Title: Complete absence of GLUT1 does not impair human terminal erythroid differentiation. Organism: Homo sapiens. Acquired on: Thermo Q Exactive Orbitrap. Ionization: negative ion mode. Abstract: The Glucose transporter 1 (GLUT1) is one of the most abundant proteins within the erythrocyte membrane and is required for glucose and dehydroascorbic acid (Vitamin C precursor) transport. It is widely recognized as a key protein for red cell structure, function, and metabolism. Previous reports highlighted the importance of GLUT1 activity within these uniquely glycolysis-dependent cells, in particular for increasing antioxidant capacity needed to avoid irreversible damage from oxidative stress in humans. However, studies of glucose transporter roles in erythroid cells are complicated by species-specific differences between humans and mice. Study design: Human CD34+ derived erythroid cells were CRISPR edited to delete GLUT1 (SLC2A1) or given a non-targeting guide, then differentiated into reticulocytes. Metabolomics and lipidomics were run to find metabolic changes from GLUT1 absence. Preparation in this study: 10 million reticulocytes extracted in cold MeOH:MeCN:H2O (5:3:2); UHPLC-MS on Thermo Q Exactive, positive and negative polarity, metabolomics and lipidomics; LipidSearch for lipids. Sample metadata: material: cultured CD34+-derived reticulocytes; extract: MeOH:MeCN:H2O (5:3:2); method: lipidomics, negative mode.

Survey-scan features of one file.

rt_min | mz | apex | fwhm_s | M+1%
4.84 | 270.943 | 1.3e4 | 7 | -
4.84 | 267.160 | 1.0e4 | 5 | -
4.85 | 364.961 | 1.2e4 | 6 | -
4.86 | 282.958 | 2.0e4 | 6 | -
4.86 | 803.105 | 1.0e4 | 3 | -
4.86 | 277.169 | 6.8e3 | 2 | -
4.87 | 267.197 | 9.5e3 | 9 | -
4.87 | 417.323 | 9.2e3 | 3 | -
4.88 | 367.213 | 1.3e4 | 7 | -
4.88 | 204.970 | 8.3e3 | 3 | -
4.88 | 360.971 | 8.0e3 | 6 | -
4.88 | 389.291 | 7.5e3 | 3 | -
4.88 | 308.916 | 6.9e3 | 2 | -
4.89 | 139.075 | 9.6e3 | 8 | -
4.89 | 207.102 | 8.0e3 | 6 | -
4.90 | 249.186 | 1.1e4 | 7 | -
4.90 | 237.113 | 9.7e3 | 8 | -
4.90 | 221.118 | 6.6e3 | 4 | -
4.90 | 207.139 | 9.1e3 | 4 | -
4.90 | 877.142 | 6.8e3 | 3 | -
4.91 | 192.911 | 7.4e3 | 5 | -
4.92 | 316.979 | 6.4e3 | 4 | -
4.93 | 285.932 | 9.6e3 | 6 | -
4.93 | 255.160 | 8.6e3 | 3 | -
4.94 | 192.102 | 7.5e3 | 4 | -
4.94 | 325.166 | 1.2e4 | 8 | -
4.94 | 172.957 | 7.6e3 | 3 | -
4.94 | 1179.175 | 6.4e3 | 4 | -
4.94 | 140.034 | 6.3e3 | 2 | -
4.95 | 209.081 | 8.6e3 | 7 | -
4.95 | 1087.126 | 7.6e3 | 4 | -
4.96 | 320.063 | 9.1e3 | 7 | -
4.96 | 127.039 | 7.1e3 | 8 | -
